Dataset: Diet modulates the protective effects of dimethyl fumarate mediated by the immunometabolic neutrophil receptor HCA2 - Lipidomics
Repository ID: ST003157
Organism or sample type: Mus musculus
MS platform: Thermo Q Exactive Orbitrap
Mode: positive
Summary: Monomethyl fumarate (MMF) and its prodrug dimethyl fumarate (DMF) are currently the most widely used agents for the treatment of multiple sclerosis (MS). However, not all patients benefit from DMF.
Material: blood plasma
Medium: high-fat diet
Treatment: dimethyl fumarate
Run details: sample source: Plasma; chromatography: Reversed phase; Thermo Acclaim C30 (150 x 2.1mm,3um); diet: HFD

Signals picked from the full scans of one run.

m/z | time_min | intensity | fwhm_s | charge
948.9378 | 22.74 | 1.7e6 | 11 | 1
953.8930 | 22.74 | 1.2e6 | 11 | 1
675.6687 | 22.74 | 7.9e5 | 11 | 1
1147.0439 | 22.74 | 4.7e5 | 10 | 1
1097.0277 | 22.77 | 2.4e6 | 8 | 1
1101.9829 | 22.77 | 7.8e5 | 10 | 1
1071.0120 | 22.79 | 1.8e6 | 10 | 1
649.6532 | 22.79 | 1.2e6 | 10 | 1
922.9217 | 22.79 | 1.0e6 | 8 | 1
927.8767 | 22.79 | 9.2e5 | 8 | 1
1044.9961 | 22.79 | 8.7e5 | 15 | 1
1075.9669 | 22.79 | 5.3e5 | 10 | 1
1049.9518 | 22.79 | 2.8e5 | 15 | 1
677.6838 | 22.79 | 2.6e5 | 10 | 1
873.7789 | 22.79 | 2.5e5 | 79 | -
1123.0436 | 22.83 | 2.1e6 | 10 | 1
1018.9803 | 22.83 | 8.2e5 | 10 | 1
1127.9987 | 22.83 | 7.4e5 | 10 | 1
1023.9351 | 22.83 | 2.8e5 | 10 | 1
992.9642 | 22.86 | 5.7e5 | 10 | 1
997.9200 | 22.86 | 2.0e5 | 10 | 1
962.9539 | 22.88 | 1.9e5 | 12 | 1
1059.0118 | 22.91 | 4.4e5 | 11 | 1
1111.0437 | 22.94 | 1.1e6 | 9 | 1
1115.9995 | 22.94 | 3.8e5 | 9 | 1
1399.3215 | 22.94 | 3.5e5 | 8 | 1
1085.0281 | 22.96 | 7.4e5 | 12 | 1
1089.9836 | 22.96 | 2.9e5 | 11 | 1
1032.9964 | 22.96 | 2.7e5 | 12 | 1
1149.0592 | 22.96 | 2.4e5 | 12 | 1
1137.0590 | 22.99 | 2.4e5 | 10 | 1
903.7469 | 23.04 | 2.1e5 | 90 | -
1073.0274 | 23.06 | 8.2e5 | 11 | 1
976.9690 | 23.06 | 4.4e5 | 10 | 1
981.9239 | 23.06 | 3.9e5 | 10 | 1
1077.9836 | 23.06 | 3.0e5 | 11 | 1
1175.0748 | 23.06 | 1.8e5 | 10 | 1
1125.0587 | 23.08 | 2.1e6 | 10 | 1
1130.0137 | 23.08 | 8.5e5 | 10 | 1
1099.0433 | 23.11 | 1.6e6 | 11 | 1
1103.9981 | 23.11 | 5.8e5 | 11 | 1
677.6853 | 23.11 | 2.8e5 | 10 | 1
1047.0113 | 23.13 | 4.6e5 | 11 | 1
955.9072 | 23.13 | 3.5e5 | 10 | 1
950.9533 | 23.13 | 3.5e5 | 10 | 1
1151.0734 | 23.16 | 4.2e5 | 10 | 1
1020.9952 | 23.20 | 4.1e5 | 10 | 1
1087.0432 | 23.22 | 3.8e5 | 11 | 1
1139.0745 | 23.25 | 3.3e5 | 9 | 1
1113.0588 | 23.28 | 4.1e5 | 15 | 1
369.3532 | 23.30 | 3.0e6 | 6 | 1
690.6227 | 23.30 | 2.5e6 | 6 | 1
879.7462 | 23.30 | 2.4e5 | 79 | 1
1061.0267 | 23.30 | 2.1e5 | 11 | 1
905.7616 | 23.30 | 2.1e5 | 115 | 1
714.6225 | 23.30 | 2.0e5 | 6 | 1
926.8221 | 23.30 | 1.9e5 | 11 | -
925.8099 | 23.30 | 1.8e5 | 27 | -
1101.0596 | 23.40 | 7.2e5 | 10 | 1
1106.0151 | 23.40 | 3.2e5 | 10 | 1
1127.0753 | 23.42 | 6.4e5 | 14 | 1
1153.0909 | 23.42 | 4.2e5 | 11 | 1
1158.0460 | 23.42 | 2.0e5 | 10 | 1
1132.0302 | 23.44 | 3.1e5 | 14 | 1
1075.0438 | 23.44 | 2.7e5 | 11 | 1
1129.0903 | 23.77 | 2.4e5 | 10 | 1
1433.3590 | 24.86 | 1.8e5 | 11 | 1
1501.4214 | 25.36 | 4.9e5 | 10 | 1
1506.3754 | 25.36 | 2.3e5 | 10 | 1
872.7730 | 25.36 | 2.1e5 | 10 | 1
899.7927 | 25.36 | 2.0e5 | 6 | -
1529.4533 | 25.90 | 3.2e5 | 10 | 1
1569.4848 | 25.92 | 2.2e5 | 11 | 1
369.3515 | 29.70 | 9.7e5 | 5 | 1
690.6193 | 29.70 | 7.9e5 | 5 | 1
695.5745 | 29.70 | 5.1e5 | 5 | 1
874.7867 | 29.70 | 2.4e5 | 5 | 1
898.7888 | 29.70 | 2.0e5 | 5 | 1
900.8037 | 29.70 | 2.0e5 | 5 | 1
695.5743 | 29.95 | 6.4e5 | 5 | 1
369.3515 | 29.95 | 3.8e5 | 5 | 1
690.6190 | 29.95 | 3.7e5 | 5 | 1
874.7862 | 29.95 | 2.1e5 | 5 | 1
900.8033 | 29.95 | 1.9e5 | 5 | 1
898.7882 | 29.95 | 1.8e5 | 5 | 1
695.5738 | 32.03 | 4.8e5 | 5 | 1
369.3511 | 32.03 | 4.4e5 | 5 | 1
690.6184 | 32.03 | 3.9e5 | 5 | -
874.7861 | 32.03 | 2.8e5 | 5 | 1
900.8024 | 32.03 | 2.6e5 | 5 | 1
898.7869 | 32.03 | 2.5e5 | 5 | 1
876.8004 | 32.03 | 2.2e5 | 5 | 1
695.5737 | 32.42 | 2.2e5 | 5 | 1
695.5737 | 33.72 | 2.5e5 | 8 | -
369.3511 | 33.72 | 1.8e5 | 7 | -
695.5734 | 34.93 | 3.5e5 | 6 | -
369.3510 | 34.93 | 3.2e5 | 6 | -
690.6185 | 34.93 | 2.6e5 | 8 | -
874.7852 | 34.93 | 2.2e5 | 6 | 1
900.8027 | 34.93 | 2.0e5 | 6 | 1
